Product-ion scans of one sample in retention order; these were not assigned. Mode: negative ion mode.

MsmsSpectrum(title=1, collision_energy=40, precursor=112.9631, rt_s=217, mz=np.array([68.995]), h=np.array([999]))

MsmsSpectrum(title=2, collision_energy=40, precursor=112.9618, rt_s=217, mz=np.array([68.995]), h=np.array([999]))

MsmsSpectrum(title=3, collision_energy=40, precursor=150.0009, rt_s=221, mz=np.array([150.001, 56.506, 100.567, 79.194, 121.115, 54.441, 72.448, 88.387, 97.183, 63.645]), h=np.array([999, 24, 22, 21, 20, 20, 19, 19, 18, 17]))

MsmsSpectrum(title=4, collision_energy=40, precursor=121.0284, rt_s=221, mz=np.array([121.028, 52.962, 64.940]), h=np.array([999, 31, 30]))

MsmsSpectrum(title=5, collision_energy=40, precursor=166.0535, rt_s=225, mz=np.array([166.053, 79.956, 57.089]), h=np.array([999, 772, 93]))

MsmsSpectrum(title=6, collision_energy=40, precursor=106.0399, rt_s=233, mz=np.array([106.040, 65.013, 64.018, 77.239]), h=np.array([999, 198, 183, 46]))

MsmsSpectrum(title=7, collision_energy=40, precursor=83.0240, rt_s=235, mz=np.array([83.024, 74.928, 62.680, 62.055]), h=np.array([999, 346, 309, 308]))

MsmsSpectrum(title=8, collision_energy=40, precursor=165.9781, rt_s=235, mz=np.array([165.978, 134.006, 57.974, 79.956, 102.034, 116.106]), h=np.array([999, 197, 162, 29, 20, 8]))

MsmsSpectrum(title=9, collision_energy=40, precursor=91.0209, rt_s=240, mz=np.array([74.990, 59.966, 75.961, 91.021, 58.087]), h=np.array([999, 208, 108, 107, 21]))

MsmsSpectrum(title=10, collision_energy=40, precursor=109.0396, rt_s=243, mz=np.array([67.029, 109.040, 82.029, 58.019]), h=np.array([999, 403, 202, 162]))

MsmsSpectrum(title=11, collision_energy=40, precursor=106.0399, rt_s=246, mz=np.array([65.013, 66.009, 79.111, 75.936]), h=np.array([999, 92, 33, 30]))

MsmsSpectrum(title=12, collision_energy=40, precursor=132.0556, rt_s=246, mz=np.array([91.029, 67.029, 132.055, 105.045]), h=np.array([999, 975, 570, 294]))

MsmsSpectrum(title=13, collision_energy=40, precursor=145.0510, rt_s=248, mz=np.array([118.040, 142.942, 70.620]), h=np.array([999, 466, 326]))

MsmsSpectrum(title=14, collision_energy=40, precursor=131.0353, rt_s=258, mz=np.array([131.035, 89.014, 65.014, 55.009]), h=np.array([999, 448, 316, 171]))

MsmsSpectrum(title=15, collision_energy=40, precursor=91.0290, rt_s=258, mz=np.array([74.990, 91.029, 59.966, 75.961, 50.002, 88.979]), h=np.array([999, 157, 156, 123, 85, 54]))

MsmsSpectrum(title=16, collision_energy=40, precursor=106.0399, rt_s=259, mz=np.array([65.013, 66.009, 71.754, 100.091, 53.559]), h=np.array([999, 76, 36, 35, 31]))

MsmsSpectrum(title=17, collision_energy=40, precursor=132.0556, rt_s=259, mz=np.array([65.013, 100.564, 56.258, 128.684, 69.986]), h=np.array([999, 704, 595, 548, 508]))

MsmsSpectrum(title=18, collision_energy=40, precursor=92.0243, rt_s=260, mz=np.array([65.013, 88.388, 80.053]), h=np.array([999, 397, 368]))

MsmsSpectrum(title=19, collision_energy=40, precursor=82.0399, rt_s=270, mz=np.array([71.025, 57.969, 82.040, 74.964, 57.014, 57.921, 59.938, 63.928, 59.054, 57.018]), h=np.array([999, 805, 804, 778, 759, 750, 714, 692, 692, 678]))

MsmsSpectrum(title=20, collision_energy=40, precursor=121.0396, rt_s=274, mz=np.array([100.562, 62.376, 59.464]), h=np.array([999, 952, 838]))

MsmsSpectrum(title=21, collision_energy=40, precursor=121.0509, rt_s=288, mz=np.array([121.051, 62.584, 57.143, 68.723, 71.687, 76.979]), h=np.array([999, 684, 649, 515, 510, 500]))

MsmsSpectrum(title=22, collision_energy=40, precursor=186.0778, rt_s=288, mz=np.array([121.051, 157.139, 125.097, 180.781]), h=np.array([999, 802, 779, 669]))

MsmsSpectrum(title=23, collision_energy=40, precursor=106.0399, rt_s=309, mz=np.array([106.040, 64.018, 65.013, 61.914, 102.004]), h=np.array([999, 175, 175, 34, 31]))

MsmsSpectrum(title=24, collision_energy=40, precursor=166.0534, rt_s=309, mz=np.array([166.054, 79.956, 60.051, 88.879]), h=np.array([999, 636, 112, 93]))

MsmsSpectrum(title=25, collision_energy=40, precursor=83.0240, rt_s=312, mz=np.array([83.024, 72.979, 65.915, 65.014, 52.081, 53.987, 73.053, 53.065, 59.907, 64.897, 75.974, 63.015, 50.022, 70.905]), h=np.array([999, 189, 186, 181, 173, 168, 163, 161, 160, 159, 157, 149, 141, 140]))

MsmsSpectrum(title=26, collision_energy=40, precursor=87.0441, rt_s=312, mz=np.array([64.910, 72.087, 64.666, 75.468]), h=np.array([999, 988, 889, 885]))

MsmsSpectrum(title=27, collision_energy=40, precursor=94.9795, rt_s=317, mz=np.array([76.969, 94.979, 60.377, 65.534, 66.061, 54.476]), h=np.array([999, 545, 30, 27, 27, 26]))

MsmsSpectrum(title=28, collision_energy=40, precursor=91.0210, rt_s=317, mz=np.array([74.990, 50.002, 91.021, 75.961, 59.966]), h=np.array([999, 172, 146, 143, 133]))

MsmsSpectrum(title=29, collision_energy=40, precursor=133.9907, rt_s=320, mz=np.array([80.964, 133.991, 89.964, 50.686]), h=np.array([999, 101, 77, 75]))

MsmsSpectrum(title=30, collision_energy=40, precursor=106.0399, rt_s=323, mz=np.array([65.013, 66.009, 100.563, 91.425, 63.608, 76.152, 55.978, 100.610]), h=np.array([999, 74, 59, 51, 46, 43, 43, 41]))

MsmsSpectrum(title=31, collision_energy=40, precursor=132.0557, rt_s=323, mz=np.array([91.029, 67.029, 132.056, 105.045]), h=np.array([999, 753, 703, 378]))

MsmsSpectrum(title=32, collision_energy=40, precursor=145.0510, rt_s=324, mz=np.array([118.040, 138.534, 53.457, 99.257]), h=np.array([999, 420, 416, 411]))

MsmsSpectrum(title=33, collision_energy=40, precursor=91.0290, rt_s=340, mz=np.array([74.990, 91.029, 59.966, 50.002, 57.971]), h=np.array([999, 314, 273, 197, 101]))

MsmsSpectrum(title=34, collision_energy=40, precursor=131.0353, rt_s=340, mz=np.array([131.035, 89.013, 65.013, 56.569, 67.854, 88.389, 107.255, 93.486, 60.412]), h=np.array([999, 616, 384, 255, 239, 216, 216, 198, 193]))

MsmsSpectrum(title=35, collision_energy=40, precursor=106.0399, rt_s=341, mz=np.array([65.013, 66.009, 101.200]), h=np.array([999, 90, 35]))

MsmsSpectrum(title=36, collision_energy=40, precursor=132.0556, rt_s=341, mz=np.array([65.013, 106.040, 88.387, 125.390, 91.029]), h=np.array([999, 977, 792, 786, 784]))

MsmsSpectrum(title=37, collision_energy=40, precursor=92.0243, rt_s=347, mz=np.array([65.013, 92.024, 69.769, 61.890]), h=np.array([999, 475, 242, 223]))

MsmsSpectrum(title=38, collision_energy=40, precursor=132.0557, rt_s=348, mz=np.array([107.035, 107.099, 81.838, 75.424, 69.771, 54.234]), h=np.array([999, 492, 461, 443, 430, 410]))

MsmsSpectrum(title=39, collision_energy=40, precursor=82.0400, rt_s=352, mz=np.array([56.785, 52.135, 56.615]), h=np.array([999, 869, 845]))

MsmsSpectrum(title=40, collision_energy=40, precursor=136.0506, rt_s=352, mz=np.array([85.561, 62.678, 100.599]), h=np.array([999, 866, 719]))

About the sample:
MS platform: Thermo Q Exactive Orbitrap
Run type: medium control
Material: DMEM with 10% fetal bovine serum
Sample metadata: group: +DON; chromatography: HILIC; SeQuant ZIC-pHILIC 5um polymer, 150x2.1mm
Data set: Identifying a tryptophan derivative in hydrogen peroxide-treated cell culture medium
Repository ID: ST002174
